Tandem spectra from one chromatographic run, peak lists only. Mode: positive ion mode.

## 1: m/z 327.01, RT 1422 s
strong (>30%): 98.9850 174.9928
medium (5-30%): 251.0010
weak (<5%): 327.0097 128.9541

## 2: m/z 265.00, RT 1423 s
strong (>30%): 241.9883 223.9777 256.0038

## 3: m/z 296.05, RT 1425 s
strong (>30%): 250.9885 269.0353 184.0197 240.0824
medium (5-30%): 88.0766 241.9886 128.9539 223.9775
weak (<5%): 212.8864 296.0457 167.1786 78.0887 54.0770 58.9412

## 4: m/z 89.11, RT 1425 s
strong (>30%): 72.0818
medium (5-30%): 72.0454 70.0662
weak (<5%): 73.0852 71.0695

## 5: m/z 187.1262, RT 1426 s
strong (>30%): 187.1270 88.0225
medium (5-30%): 104.9931 181.0293 163.0189 83.0864
weak (<5%): 142.0687 182.0325 164.0221 105.0489 128.9541

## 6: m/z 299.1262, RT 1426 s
strong (>30%): 187.0017 130.9390
medium (5-30%): 243.0642 153.0144 57.0711
weak (<5%): 188.0052 128.9540

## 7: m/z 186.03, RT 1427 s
strong (>30%): 181.0291 163.0186 88.0224
medium (5-30%): 104.9930
weak (<5%): 83.0864 164.0217 182.0330 128.9541 139.0189

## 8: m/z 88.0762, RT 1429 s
strong (>30%): 88.0766
medium (5-30%): 70.0661 72.0818 72.0454
weak (<5%): 71.0694

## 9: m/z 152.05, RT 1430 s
strong (>30%): 152.0478
medium (5-30%): 59.0741 58.0662
weak (<5%): 88.1068 134.1119 89.0605 59.0503 95.0498 76.9544

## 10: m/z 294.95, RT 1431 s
strong (>30%): 294.9527
medium (5-30%): 250.9883 269.0353 184.0197 240.0826
weak (<5%): 157.0508 128.9538 241.9888 272.1033 68.9914

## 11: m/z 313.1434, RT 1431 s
strong (>30%): 91.0551 149.0239
medium (5-30%): 272.9704
weak (<5%): 92.0584 205.0865 150.0275

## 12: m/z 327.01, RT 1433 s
strong (>30%): 98.9850 174.9929
medium (5-30%): 251.0014
weak (<5%): 327.0086

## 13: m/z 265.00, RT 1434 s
strong (>30%): 241.9883 223.9775
medium (5-30%): 256.0041

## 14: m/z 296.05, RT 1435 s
strong (>30%): 250.9886 269.0358 184.0200 240.0826
medium (5-30%): 88.0765 223.9779 241.9874
weak (<5%): 104.0962 114.8749

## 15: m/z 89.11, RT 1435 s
strong (>30%): 72.0818
medium (5-30%): 72.0454 70.0661
weak (<5%): 71.0695 73.0851

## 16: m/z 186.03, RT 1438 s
strong (>30%): 181.0294 163.0188 88.0225
medium (5-30%): 104.9931
weak (<5%): 83.0864 139.0188

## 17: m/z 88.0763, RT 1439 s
strong (>30%): 88.0767
medium (5-30%): 70.0662 72.0818 72.0455

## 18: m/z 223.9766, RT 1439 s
strong (>30%): 149.0237 177.0553
medium (5-30%): 150.0273 134.9984 178.0577 217.0215

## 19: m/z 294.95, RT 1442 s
strong (>30%): 294.9527
medium (5-30%): 250.9887 269.0354 184.0196
weak (<5%): 240.0832 157.0502 203.0929 223.9777 128.9540 212.8906 241.9875

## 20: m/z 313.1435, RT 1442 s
strong (>30%): 91.0551 149.0239
medium (5-30%): 272.9707 205.0858
weak (<5%): 92.0584 150.0275

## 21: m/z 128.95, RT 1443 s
strong (>30%): 87.0675 62.9828
medium (5-30%): 69.0709 55.0553 83.0866
weak (<5%): 70.0408 112.0762 59.0503 88.0767 67.0799 58.9858 71.0505 89.9709

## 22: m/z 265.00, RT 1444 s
strong (>30%): 241.9884 223.9777 256.0041

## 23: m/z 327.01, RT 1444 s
strong (>30%): 98.9851 174.9929
medium (5-30%): 251.0009
weak (<5%): 327.0099

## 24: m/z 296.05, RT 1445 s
strong (>30%): 250.9889 269.0355 184.0199 240.0827
medium (5-30%): 88.0768 223.9773
weak (<5%): 296.0470 128.9540 241.9892 244.9432 281.8723 234.9184 282.8359

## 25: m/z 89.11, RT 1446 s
strong (>30%): 72.0818
medium (5-30%): 72.0454 70.0662
weak (<5%): 73.0853 71.0696

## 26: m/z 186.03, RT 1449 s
strong (>30%): 163.0188 181.0293 88.0225
medium (5-30%): 104.9930 139.0186
weak (<5%): 128.9541 83.0867 164.0224

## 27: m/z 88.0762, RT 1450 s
strong (>30%): 88.0766
medium (5-30%): 70.0662 72.0818 72.0454

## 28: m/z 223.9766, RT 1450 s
strong (>30%): 149.0240
medium (5-30%): 177.0551 150.0278 223.9757 62.9827 162.9856 133.9130 58.9944 63.9202

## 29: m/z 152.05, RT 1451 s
strong (>30%): 152.0478
medium (5-30%): 59.0741 58.0662
weak (<5%): 88.1067 89.0605 134.1118 59.0502 93.0708

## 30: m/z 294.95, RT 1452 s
strong (>30%): 294.9525
medium (5-30%): 250.9887 269.0358 184.0205
weak (<5%): 240.0823 157.0504 203.0922 212.8704 227.2751

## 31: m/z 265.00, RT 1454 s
strong (>30%): 241.9882 223.9777
medium (5-30%): 256.0040

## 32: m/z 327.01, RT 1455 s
strong (>30%): 98.9850 174.9929
medium (5-30%): 251.0010
weak (<5%): 327.0092

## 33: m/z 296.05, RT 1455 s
strong (>30%): 250.9889 269.0359 184.0204
medium (5-30%): 240.0822 88.0768 223.9786 241.9877 296.0473
weak (<5%): 128.9546 287.9451 212.8693 57.0483 162.9145 215.9365 59.0502

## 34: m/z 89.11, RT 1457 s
strong (>30%): 72.0818
medium (5-30%): 72.0455 70.0662
weak (<5%): 73.0851

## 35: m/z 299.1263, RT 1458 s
strong (>30%): 187.0019 130.9391
medium (5-30%): 243.0640 153.0136 57.0710

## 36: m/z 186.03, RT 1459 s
strong (>30%): 163.0188 181.0294 88.0225
medium (5-30%): 104.9931
weak (<5%): 139.0192 182.0326 83.0865

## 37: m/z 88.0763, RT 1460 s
strong (>30%): 88.0766
medium (5-30%): 70.0662 72.0818 72.0454

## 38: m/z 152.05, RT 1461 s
strong (>30%): 152.0478
medium (5-30%): 59.0740 58.0662
weak (<5%): 88.1067 134.1119 89.0606 59.0502

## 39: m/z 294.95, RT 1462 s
strong (>30%): 294.9528
medium (5-30%): 250.9887 269.0353 184.0203 240.0825
weak (<5%): 241.9884 157.0506 223.9782 203.0931 101.0606 190.2334 88.0768 109.8770 87.0459 161.0177 79.9145 60.0109

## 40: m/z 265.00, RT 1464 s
strong (>30%): 241.9881 223.9777 256.0037

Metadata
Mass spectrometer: Q Exactive
Preparation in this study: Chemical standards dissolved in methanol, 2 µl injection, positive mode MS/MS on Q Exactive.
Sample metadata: extract: methanol; material: chemical standards of root exudate compounds; method: positive mode MS/MS, Q Exactive, 2 µl injection; run type: standard
Study: Library of exudate compounds
Tags: Exudates, compounds, LCMS
Accession: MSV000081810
